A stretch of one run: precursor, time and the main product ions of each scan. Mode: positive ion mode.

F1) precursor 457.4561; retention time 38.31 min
mz <- c(313.1391, 314.1309, 369.1965, 370.2460)
intensity <- c(100, 11, 55, 4)

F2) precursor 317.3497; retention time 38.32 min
mz <- c(201.1170, 261.0948, 262.0870)
intensity <- c(13, 100, 7)

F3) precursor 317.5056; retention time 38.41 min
mz <- c(216.9914, 243.1165, 260.8737, 261.0910, 262.0230)
intensity <- c(10, 13, 37, 100, 6)

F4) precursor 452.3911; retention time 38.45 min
mz <- c(217.0532, 261.1290, 317.1756, 318.1816, 435.2619)
intensity <- c(3, 3, 100, 13, 22)

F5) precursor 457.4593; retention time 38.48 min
mz <- c(313.1496, 314.0496, 339.0543, 369.2288)
intensity <- c(100, 11, 6, 49)

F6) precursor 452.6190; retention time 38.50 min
mz <- c(317.1781, 318.2062, 435.2350)
intensity <- c(100, 22, 28)

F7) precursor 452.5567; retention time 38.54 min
mz <- c(261.0785, 317.1772, 318.2037, 435.2886, 436.2621)
intensity <- c(3, 100, 13, 26, 9)

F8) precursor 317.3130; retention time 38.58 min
mz <- c(217.0543, 261.1727)
intensity <- c(100, 71)

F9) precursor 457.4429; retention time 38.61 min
mz <- c(313.1330, 314.0233, 321.3046, 334.1481, 369.1547, 370.2768)
intensity <- c(100, 6, 4, 12, 55, 5)

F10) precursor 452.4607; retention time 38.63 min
mz <- c(217.0731, 261.0940, 317.1847, 318.1847, 435.2916)
intensity <- c(4, 6, 100, 16, 26)

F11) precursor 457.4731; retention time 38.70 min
mz <- c(305.3044, 313.1353, 314.1195, 369.2254, 370.1943, 396.4607)
intensity <- c(7, 100, 13, 45, 5, 4)

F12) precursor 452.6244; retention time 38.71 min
mz <- c(217.0182, 261.0948, 317.1682, 318.1544, 435.2269, 436.3129)
intensity <- c(4, 6, 100, 19, 35, 3)

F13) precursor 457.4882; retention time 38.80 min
mz <- c(283.1484, 288.1484, 295.1484, 313.1239, 313.3519, 314.1971, 369.2205, 425.2424, 440.4305)
intensity <- c(8, 3, 5, 100, 4, 18, 70, 5, 7)

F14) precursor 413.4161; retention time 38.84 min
mz <- c(246.0227, 261.1169, 269.0644, 269.2840, 301.1795, 313.0818, 313.2590, 314.0230, 325.3714, 341.0546, 370.1479, 395.3039)
intensity <- c(4, 10, 5, 4, 9, 100, 9, 3, 3, 4, 11, 8)

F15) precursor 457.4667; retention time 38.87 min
mz <- c(235.1794, 303.1063, 313.1150, 314.1964, 321.2110, 369.2198, 370.1216, 385.3367, 439.4089, 449.2735)
intensity <- c(4, 6, 100, 20, 5, 34, 3, 4, 5, 6)

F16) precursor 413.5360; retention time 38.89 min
mz <- c(213.9434, 269.0808, 283.1496, 287.2106, 302.2108, 313.1374, 314.1841, 325.2106, 325.7727, 356.3982, 375.2107, 378.1794, 395.1743, 396.2736)
intensity <- c(6, 8, 9, 7, 5, 100, 18, 8, 4, 3, 6, 6, 4, 4)

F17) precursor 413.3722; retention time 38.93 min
mz <- c(223.0230, 251.1169, 256.1482, 259.2106, 269.1767, 277.0749, 288.1172, 291.1482, 301.0708, 312.9229, 313.1703, 377.2867, 394.1872, 395.2327)
intensity <- c(15, 25, 13, 16, 39, 39, 17, 22, 20, 19, 100, 14, 17, 18)

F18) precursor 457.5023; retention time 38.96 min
mz <- c(248.0230, 287.9292, 313.1403, 314.2188, 321.2045, 369.2337, 370.1828, 373.2105, 401.3046, 411.3051, 425.2108, 439.1393)
intensity <- c(3, 3, 100, 7, 16, 45, 7, 3, 6, 4, 3, 7)

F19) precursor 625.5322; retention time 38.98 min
mz <- c(243.0744, 271.1630, 287.1483, 303.1238, 315.1841, 331.1868, 347.1676, 375.1718, 391.1787, 419.2373, 513.2970, 514.2566, 553.2975, 554.2893)
intensity <- c(21, 38, 44, 13, 17, 15, 17, 100, 30, 17, 66, 12, 82, 16)

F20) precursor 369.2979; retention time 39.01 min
mz <- c(207.0230, 210.9612, 215.0545, 227.0966, 233.2728, 289.0552, 313.1465, 314.1376, 324.3456, 333.3042, 337.1277, 351.2531)
intensity <- c(4, 3, 4, 13, 4, 5, 100, 15, 9, 6, 3, 12)

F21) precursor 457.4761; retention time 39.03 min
mz <- c(313.1312, 314.1910, 321.2422, 327.3668, 369.2346, 370.2562, 396.1486, 396.3804, 401.2542, 413.1676, 421.2733, 438.3356, 439.2257, 440.2826)
intensity <- c(100, 18, 4, 3, 38, 5, 4, 3, 7, 3, 4, 8, 10, 6)

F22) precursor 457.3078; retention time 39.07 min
mz <- c(292.2106, 313.1297, 314.1877, 321.2607, 369.1738, 370.1921, 396.4786, 397.4633, 399.1987, 400.0229, 420.2139, 422.2733, 438.3113, 439.2928)
intensity <- c(3, 100, 13, 10, 58, 6, 3, 3, 4, 3, 6, 6, 12, 6)

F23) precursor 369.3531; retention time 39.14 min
mz <- c(233.1174, 281.2729, 307.1474, 313.1293, 319.2418, 324.3670)
intensity <- c(8, 17, 5, 100, 5, 5)

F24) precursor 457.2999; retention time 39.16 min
mz <- c(282.1170, 289.3347, 291.2108, 303.0950, 313.1673, 314.1751, 340.2731, 369.1956, 370.2097, 399.0855, 427.2106, 438.2490, 439.3281, 440.3928)
intensity <- c(13, 11, 6, 8, 100, 24, 14, 70, 27, 8, 9, 21, 18, 7)

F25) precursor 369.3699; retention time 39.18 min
mz <- c(213.0853, 233.0841, 313.0959, 313.2947, 314.0233, 316.1168, 324.3588, 327.2134, 333.1905, 351.3047)
intensity <- c(4, 3, 100, 7, 15, 11, 31, 15, 9, 30)

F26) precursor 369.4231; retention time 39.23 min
mz <- c(213.0961, 215.1172, 217.1168, 224.9915, 232.7422, 237.2110, 243.2104, 273.1676, 313.1092, 314.2010, 337.2595, 338.2110, 351.1584, 352.1795)
intensity <- c(12, 6, 10, 5, 7, 10, 8, 12, 100, 12, 20, 6, 26, 8)

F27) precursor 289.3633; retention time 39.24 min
mz <- c(215.0539, 247.2110)
intensity <- c(55, 100)

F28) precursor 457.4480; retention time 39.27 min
mz <- c(262.9852, 295.2545, 303.1241, 313.1477, 313.9879, 314.2122, 332.3042, 369.2036, 370.2555, 373.1172, 397.0317, 422.3024, 438.2626, 440.3329)
intensity <- c(5, 8, 16, 100, 6, 11, 5, 66, 10, 6, 6, 9, 16, 8)

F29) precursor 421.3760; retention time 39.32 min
mz <- c(202.9748, 221.0333, 321.1396, 322.1215)
intensity <- c(12, 15, 100, 12)

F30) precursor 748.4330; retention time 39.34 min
mz <- c(414.0739, 476.1947, 518.1680, 544.1860, 576.2628, 602.2231, 614.2654, 656.2584, 657.2603, 672.3163, 688.2826, 689.2833, 716.2722, 717.3069)
intensity <- c(4, 4, 8, 5, 14, 8, 4, 31, 9, 12, 100, 31, 84, 19)

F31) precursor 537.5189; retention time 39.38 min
mz <- c(213.0911, 215.0383, 227.0327, 243.0786, 271.1169, 287.1126, 288.0901, 303.1579, 331.1469, 425.1956, 426.2139, 465.2469, 466.2685, 479.2735)
intensity <- c(11, 10, 11, 20, 30, 72, 7, 15, 11, 100, 16, 74, 20, 13)

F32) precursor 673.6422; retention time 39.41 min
mz <- c(313.1317, 383.2108, 384.2104, 401.2064, 529.2602, 530.2821, 585.3471, 670.4848)
intensity <- c(16, 28, 3, 11, 100, 17, 32, 5)

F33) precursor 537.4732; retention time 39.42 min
mz <- c(213.1019, 215.1046, 243.0844, 271.1115, 272.1466, 287.1071, 288.0800, 303.0961, 331.1862, 425.2108, 426.1793, 465.2353, 466.2152, 480.2702)
intensity <- c(8, 5, 22, 49, 11, 66, 11, 13, 12, 97, 18, 100, 30, 7)

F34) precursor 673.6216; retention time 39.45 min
mz <- c(313.1643, 383.1893, 401.2216, 529.2554, 529.4482, 530.2696, 585.3220, 586.3389)
intensity <- c(19, 25, 11, 100, 4, 15, 26, 5)

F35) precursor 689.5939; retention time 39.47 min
mz <- c(386.3712, 434.3983, 504.8046, 514.2189, 516.1484, 550.3903, 551.3059, 569.3060, 661.2452, 670.4083, 671.3554, 685.3854, 686.3636, 687.4608)
intensity <- c(33, 27, 25, 25, 26, 38, 31, 28, 31, 59, 36, 45, 100, 84)

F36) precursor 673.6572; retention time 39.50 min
mz <- c(313.1335, 383.1805, 384.1440, 401.1502, 529.2587, 530.2554, 585.3043)
intensity <- c(12, 25, 5, 8, 100, 14, 34)

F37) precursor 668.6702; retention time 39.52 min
mz <- c(317.2033, 389.1837, 433.2383, 434.2518, 477.2854, 489.2332, 533.2936, 533.4877, 534.3253, 651.3787)
intensity <- c(9, 5, 40, 6, 8, 6, 100, 6, 12, 4)

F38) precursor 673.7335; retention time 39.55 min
mz <- c(313.1707, 383.2042, 401.1932, 402.1904, 529.2579, 530.2395, 585.3010, 586.3046)
intensity <- c(11, 25, 10, 3, 100, 14, 30, 7)

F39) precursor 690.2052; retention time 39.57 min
mz <- c(272.1484, 328.9619, 419.2812, 440.3514, 460.1801, 501.3045, 549.5369, 630.3715, 643.3367, 671.1791, 671.3857, 673.4310, 674.2162, 680.7744)
intensity <- c(51, 39, 51, 50, 67, 69, 100, 41, 38, 54, 48, 38, 52, 38)

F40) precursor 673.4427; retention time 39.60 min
mz <- c(313.1706, 383.1982, 401.2228, 529.2788, 530.2887, 585.3060, 586.3436)
intensity <- c(10, 23, 9, 100, 10, 37, 3)

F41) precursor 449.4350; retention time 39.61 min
mz <- c(215.0875, 243.0830, 337.1411, 338.0768, 377.1644)
intensity <- c(10, 5, 100, 8, 12)

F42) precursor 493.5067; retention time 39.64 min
mz <- c(200.0845, 227.0677, 243.0608, 287.1457, 293.1258, 381.1621, 382.1105, 421.1848, 422.1584, 426.7115, 435.1913, 439.2422, 475.2361, 476.3087)
intensity <- c(3, 13, 37, 14, 9, 100, 8, 39, 24, 4, 7, 5, 6, 4)

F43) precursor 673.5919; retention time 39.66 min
mz <- c(313.1593, 383.1905, 401.1464, 441.2086, 529.2763, 530.2877, 585.3089)
intensity <- c(12, 25, 5, 6, 100, 12, 30)

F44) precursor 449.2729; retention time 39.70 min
mz <- c(215.0373, 333.1924, 337.1230, 338.1645, 377.1498, 378.1803, 391.2073)
intensity <- c(18, 3, 100, 14, 20, 6, 5)

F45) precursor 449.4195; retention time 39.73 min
mz <- c(215.0448, 243.0290, 337.1672, 338.1952, 377.1737, 378.1310, 391.1695)
intensity <- c(10, 7, 100, 15, 17, 5, 3)

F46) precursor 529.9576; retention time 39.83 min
mz <- c(243.1111, 271.1698, 287.0490, 333.1456, 347.1763, 353.1346, 406.6603, 466.2411, 466.6850, 467.2426, 486.2196, 486.8183, 501.9623, 519.8386)
intensity <- c(30, 31, 17, 43, 27, 23, 18, 100, 32, 22, 28, 25, 17, 16)

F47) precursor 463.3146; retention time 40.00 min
mz <- c(213.0858, 220.9304, 235.1172, 317.6813, 331.2209, 345.2423, 375.2107, 385.3672, 391.2765, 400.2335, 407.2111, 431.2425, 445.3359, 446.3049)
intensity <- c(39, 39, 40, 54, 77, 58, 74, 62, 46, 100, 86, 52, 77, 46)

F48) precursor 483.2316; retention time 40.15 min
mz <- c(232.0500, 254.0906, 267.1966, 276.0712, 289.1987, 292.1727, 333.6540, 334.1890, 411.2220, 411.7068, 412.2127, 474.2744, 474.7616, 475.2717)
intensity <- c(7, 9, 5, 6, 5, 5, 8, 5, 100, 47, 15, 63, 29, 13)

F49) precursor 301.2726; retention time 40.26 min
mz <- c(245.0338, 280.3969)
intensity <- c(100, 6)

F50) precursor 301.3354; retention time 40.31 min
mz <- c(245.0202)
intensity <- c(100)

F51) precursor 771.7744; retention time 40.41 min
mz <- c(271.1011, 315.1968, 331.1617, 375.1384, 419.2203, 463.1544, 479.2346, 507.2518, 523.2457, 551.3142, 645.3737, 685.3970, 686.3635, 699.4738)
intensity <- c(25, 20, 26, 26, 44, 27, 24, 100, 32, 34, 41, 19, 17, 31)

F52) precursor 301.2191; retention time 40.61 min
mz <- c(245.0086, 245.9604)
intensity <- c(100, 23)

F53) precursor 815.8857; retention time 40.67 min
mz <- c(287.1429, 331.1932, 375.1856, 419.2915, 435.2458, 463.2630, 479.2903, 551.3450, 552.3387, 567.3182, 595.3646, 689.4117, 729.4605, 730.4549)
intensity <- c(23, 17, 19, 12, 13, 31, 14, 54, 12, 26, 10, 27, 100, 26)

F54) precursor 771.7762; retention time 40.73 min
mz <- c(243.1318, 287.1646, 315.1801, 331.1671, 375.1852, 419.2314, 435.1852, 479.2671, 507.3130, 523.2968, 551.3539, 645.3651, 685.3959, 686.3811)
intensity <- c(9, 9, 7, 17, 7, 20, 11, 7, 35, 20, 13, 28, 100, 24)

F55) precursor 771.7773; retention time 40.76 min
mz <- c(271.1134, 287.1209, 331.1328, 375.1793, 419.2464, 435.2390, 479.2429, 507.2922, 523.2632, 551.3350, 645.3557, 685.4041, 686.3768, 699.3922)
intensity <- c(17, 18, 22, 11, 29, 13, 9, 38, 15, 11, 35, 100, 34, 9)

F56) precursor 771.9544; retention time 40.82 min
mz <- c(287.1839, 315.1850, 331.1614, 375.2743, 391.2085, 419.2322, 435.2348, 479.3004, 507.3338, 523.2872, 551.3666, 645.3922, 685.4180, 686.4011)
intensity <- c(14, 12, 14, 9, 11, 20, 13, 12, 44, 21, 11, 20, 100, 28)

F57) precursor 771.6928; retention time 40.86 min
mz <- c(271.1710, 287.1262, 331.1526, 375.2241, 419.2192, 463.2640, 479.2813, 507.2947, 508.3030, 523.3029, 551.3027, 645.3433, 685.3914, 686.3832)
intensity <- c(18, 19, 22, 19, 26, 15, 15, 54, 19, 27, 25, 23, 100, 34)

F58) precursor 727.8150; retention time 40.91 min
mz <- c(243.1078, 257.1036, 271.1408, 287.1150, 375.1824, 391.1486, 435.2010, 463.2817, 479.2769, 507.3008, 601.3362, 602.2972, 641.3431, 642.3678)
intensity <- c(8, 8, 16, 20, 18, 9, 13, 27, 20, 18, 44, 11, 100, 40)

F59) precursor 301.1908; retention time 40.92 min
mz <- c(244.7723, 245.0449, 245.9605, 266.1768)
intensity <- c(74, 11, 100, 36)

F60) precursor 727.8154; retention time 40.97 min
mz <- c(257.1028, 271.1400, 287.1061, 315.0738, 331.1747, 375.1634, 435.2328, 463.2581, 479.2483, 507.3040, 601.3676, 602.3607, 641.3866, 642.3878)
intensity <- c(10, 16, 22, 7, 17, 20, 11, 38, 20, 8, 35, 7, 100, 23)

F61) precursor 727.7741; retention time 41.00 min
mz <- c(243.1064, 271.1913, 287.1605, 315.1751, 331.1948, 375.1864, 435.2416, 463.2613, 464.2302, 479.2549, 507.2935, 601.3357, 641.3646, 642.3859)
intensity <- c(14, 14, 14, 11, 16, 19, 13, 49, 10, 21, 15, 29, 100, 26)

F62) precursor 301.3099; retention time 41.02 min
mz <- c(244.9263, 245.0339, 283.1790)
intensity <- c(100, 12, 33)

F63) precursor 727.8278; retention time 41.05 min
mz <- c(271.1212, 287.1672, 303.1479, 315.2165, 331.1500, 359.1738, 375.1679, 463.2521, 464.2313, 479.2745, 507.3047, 601.3181, 641.3551, 642.3412)
intensity <- c(15, 27, 11, 11, 17, 11, 28, 53, 10, 18, 23, 47, 100, 39)

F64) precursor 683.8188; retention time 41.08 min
mz <- c(243.0970, 271.1279, 287.1282, 315.2051, 331.1621, 375.1879, 391.1786, 419.2190, 435.2311, 463.2229, 557.3015, 558.3068, 597.3438, 598.3199)
intensity <- c(11, 15, 14, 7, 16, 7, 12, 46, 11, 6, 45, 10, 100, 20)

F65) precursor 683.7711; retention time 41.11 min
mz <- c(243.1005, 271.0970, 287.1212, 331.1882, 347.2432, 375.2116, 391.2198, 419.2430, 435.2072, 463.2526, 557.3468, 558.3260, 597.3259, 598.3200)
intensity <- c(13, 9, 21, 27, 7, 10, 9, 47, 17, 20, 47, 10, 100, 35)

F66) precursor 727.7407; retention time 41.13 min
mz <- c(243.0781, 271.0832, 287.1365, 315.1765, 331.1379, 375.2338, 419.2132, 435.2122, 463.2654, 479.2279, 507.2710, 601.3158, 641.3550, 642.3470)
intensity <- c(11, 13, 23, 12, 15, 27, 12, 16, 57, 16, 15, 33, 100, 31)

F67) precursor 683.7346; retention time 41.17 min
mz <- c(243.0779, 257.0827, 271.1156, 287.0999, 315.1725, 331.1770, 391.2180, 419.2236, 420.2639, 435.2459, 463.2313, 557.2932, 597.3522, 598.3308)
intensity <- c(12, 7, 16, 16, 8, 19, 9, 43, 9, 20, 13, 50, 100, 27)

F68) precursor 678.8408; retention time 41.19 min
mz <- c(221.1039, 235.1483, 247.2158, 289.2213, 291.2003, 309.0439, 317.2112, 335.2761, 343.2390, 353.1810, 573.3685, 617.4450, 661.4415, 662.4628)
intensity <- c(5, 7, 7, 5, 32, 7, 4, 15, 4, 4, 5, 4, 100, 17)

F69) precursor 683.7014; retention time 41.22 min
mz <- c(243.0923, 271.1218, 287.1516, 315.1526, 331.1910, 375.2004, 391.1959, 419.2657, 420.2308, 435.1922, 463.2747, 557.3029, 597.3533, 598.3025)
intensity <- c(15, 18, 30, 10, 28, 12, 10, 45, 14, 19, 15, 36, 100, 21)

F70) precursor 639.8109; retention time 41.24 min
mz <- c(243.0919, 271.1223, 287.1279, 315.1952, 331.1885, 347.2000, 375.1836, 391.1637, 419.2256, 513.2455, 514.2451, 553.2969, 554.3179, 567.3328)
intensity <- c(15, 26, 35, 8, 8, 16, 52, 17, 18, 61, 7, 100, 39, 10)

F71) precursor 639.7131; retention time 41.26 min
mz <- c(243.0413, 271.1455, 287.1101, 303.1694, 315.1884, 331.1766, 347.1747, 375.1652, 391.1935, 419.2351, 513.2746, 553.2910, 554.3333, 567.2997)
intensity <- c(10, 18, 24, 6, 8, 10, 9, 36, 10, 13, 60, 100, 21, 5)

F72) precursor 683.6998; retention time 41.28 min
mz <- c(243.1202, 257.1146, 259.1259, 271.1333, 287.1095, 315.1945, 331.1777, 375.1794, 419.2156, 435.1992, 463.2312, 557.2965, 597.3359, 598.3689)
intensity <- c(21, 8, 8, 16, 20, 10, 24, 9, 48, 25, 16, 35, 100, 18)

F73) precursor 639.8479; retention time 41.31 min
mz <- c(243.0935, 271.1228, 287.1585, 315.1719, 331.1842, 347.1459, 359.2162, 375.1986, 391.1821, 419.2360, 513.2703, 514.2788, 553.3363, 554.3154)
intensity <- c(17, 24, 23, 12, 7, 7, 7, 44, 19, 10, 66, 13, 100, 27)

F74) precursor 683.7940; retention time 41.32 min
mz <- c(243.0581, 271.1310, 287.1512, 315.1755, 331.1494, 347.1782, 391.1631, 419.2375, 420.2416, 435.1897, 463.2502, 557.3090, 597.3241, 598.3120)
intensity <- c(22, 18, 32, 10, 32, 12, 11, 40, 9, 15, 12, 49, 100, 35)

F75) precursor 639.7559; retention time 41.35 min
mz <- c(243.1125, 271.1619, 287.1210, 303.1251, 315.1508, 331.1936, 347.1768, 375.2057, 391.1736, 419.2352, 513.2900, 514.2832, 553.3375, 554.3082)
intensity <- c(19, 23, 25, 10, 10, 9, 10, 50, 19, 19, 79, 14, 100, 22)

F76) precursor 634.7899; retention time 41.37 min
mz <- c(235.0952, 247.1983, 265.0934, 291.2040, 292.1864, 305.1547, 317.1981, 335.2463, 336.1903, 491.2540, 529.4224, 573.4333, 617.4246, 618.4286)
intensity <- c(6, 7, 4, 26, 5, 4, 4, 20, 3, 9, 7, 6, 100, 17)

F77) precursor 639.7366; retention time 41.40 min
mz <- c(227.0835, 243.1169, 259.0843, 271.1011, 287.1104, 315.2023, 331.1750, 375.2087, 391.1571, 419.2065, 513.2750, 514.2427, 553.2947, 554.2955)
intensity <- c(8, 23, 8, 20, 33, 7, 11, 51, 17, 19, 56, 10, 100, 26)

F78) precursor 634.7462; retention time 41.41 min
mz <- c(221.1328, 235.1174, 247.1365, 279.1527, 291.1996, 297.1289, 299.1636, 309.1459, 317.2148, 335.2575, 491.2776, 529.3725, 617.4587, 618.4033)
intensity <- c(6, 3, 10, 7, 32, 4, 5, 4, 4, 21, 14, 5, 100, 14)

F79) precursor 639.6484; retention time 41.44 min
mz <- c(243.1198, 271.1497, 287.1202, 315.1657, 331.1811, 347.1750, 359.2120, 375.1797, 391.1901, 419.2444, 513.2648, 553.3158, 554.3083, 567.3530)
intensity <- c(13, 21, 37, 13, 11, 9, 12, 60, 15, 14, 49, 100, 19, 10)

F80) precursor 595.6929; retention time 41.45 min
mz <- c(227.1023, 243.0616, 257.0984, 271.0931, 287.1378, 315.1434, 331.1423, 347.1551, 375.1964, 469.2425, 470.2566, 509.2751, 510.2924, 523.2661)
intensity <- c(7, 20, 10, 16, 15, 12, 40, 12, 17, 100, 11, 93, 25, 7)

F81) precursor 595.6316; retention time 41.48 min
mz <- c(215.0647, 227.0829, 243.0767, 271.1327, 287.1242, 315.1817, 331.1567, 347.1752, 375.2027, 469.2336, 470.2296, 509.2616, 510.2747, 523.3290)
intensity <- c(8, 12, 16, 12, 12, 10, 31, 16, 14, 86, 12, 100, 20, 8)

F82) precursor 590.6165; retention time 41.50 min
mz <- c(235.0975, 247.1638, 255.1339, 291.2146, 292.1664, 323.2182, 335.2819, 359.2195, 403.2808, 447.2886, 485.3341, 529.3719, 573.3913, 574.3857)
intensity <- c(5, 5, 4, 39, 8, 3, 12, 4, 3, 10, 8, 5, 100, 16)

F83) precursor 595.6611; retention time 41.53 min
mz <- c(227.1195, 243.0852, 257.1102, 271.1442, 287.1240, 303.1565, 315.1092, 331.1766, 347.1100, 375.1786, 469.2251, 470.2521, 509.2646, 510.2466)
intensity <- c(4, 21, 8, 10, 9, 5, 10, 37, 11, 14, 70, 12, 100, 20)

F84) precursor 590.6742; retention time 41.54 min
mz <- c(221.1069, 235.1503, 247.1917, 291.2089, 292.2287, 317.2946, 335.2068, 447.2573, 485.3305, 529.3939, 573.4017, 574.4023)
intensity <- c(4, 7, 7, 35, 4, 4, 8, 12, 5, 4, 100, 17)

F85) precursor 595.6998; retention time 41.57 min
mz <- c(243.0761, 259.1100, 271.1280, 273.1136, 287.0837, 303.1130, 315.1550, 331.1440, 347.1167, 375.1785, 469.2068, 470.2715, 509.2545, 510.2796)
intensity <- c(18, 7, 19, 5, 10, 8, 10, 35, 9, 7, 72, 8, 100, 21)

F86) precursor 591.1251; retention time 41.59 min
mz <- c(235.0833, 247.2018, 255.1166, 291.2110, 292.1674, 323.1813, 335.2624, 379.1786, 447.2434, 448.2882, 485.3671, 529.3854, 573.4284, 574.4059)
intensity <- c(8, 6, 6, 41, 5, 4, 10, 4, 11, 4, 8, 4, 100, 29)

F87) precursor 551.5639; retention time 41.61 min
mz <- c(215.1026, 227.0843, 243.1150, 259.0956, 271.1290, 287.1382, 303.1194, 331.1575, 425.1656, 426.1847, 465.2320, 466.2936, 467.2480, 479.2576)
intensity <- c(6, 6, 6, 5, 14, 32, 13, 13, 100, 12, 82, 19, 7, 9)

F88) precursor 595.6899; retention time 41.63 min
mz <- c(215.0472, 227.0522, 243.0800, 259.0855, 271.1493, 287.0969, 315.1633, 331.1691, 347.1735, 375.2183, 469.2227, 470.2464, 509.2526, 510.2568)
intensity <- c(9, 6, 29, 8, 24, 20, 15, 50, 22, 16, 67, 7, 100, 25)

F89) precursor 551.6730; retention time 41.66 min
mz <- c(214.0531, 215.0600, 243.0232, 259.0901, 271.0970, 287.0991, 287.9585, 303.1285, 331.1632, 333.2733, 425.1904, 426.2339, 465.2053, 466.2141)
intensity <- c(6, 8, 8, 4, 13, 50, 5, 14, 6, 4, 96, 20, 100, 20)

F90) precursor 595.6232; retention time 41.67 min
mz <- c(213.0548, 243.0928, 271.1209, 273.0914, 287.1132, 303.0898, 315.1745, 331.1601, 347.1085, 375.1296, 469.2526, 470.2162, 509.2586, 510.2842)
intensity <- c(6, 19, 15, 8, 6, 7, 15, 49, 9, 20, 80, 12, 100, 23)

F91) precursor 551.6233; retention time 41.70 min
mz <- c(215.0398, 227.1221, 229.0058, 243.0713, 271.1333, 272.1194, 287.1385, 303.1031, 304.1330, 331.1534, 425.1802, 426.2646, 465.2333, 466.2302)
intensity <- c(14, 4, 4, 11, 25, 5, 54, 15, 4, 19, 100, 12, 90, 26)

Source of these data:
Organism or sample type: Salinispora
MS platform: amaZon X
Preparation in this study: Crude extracts of Salinispora cultures analysed by LC-MS/MS in positive mode on an amaZon X ion-trap instrument.
Material: crude extract of culture
Method: positive mode, amaZon X ion trap
Study: Salinispora species from Brazil
Keywords: Salinispora, saliniketal
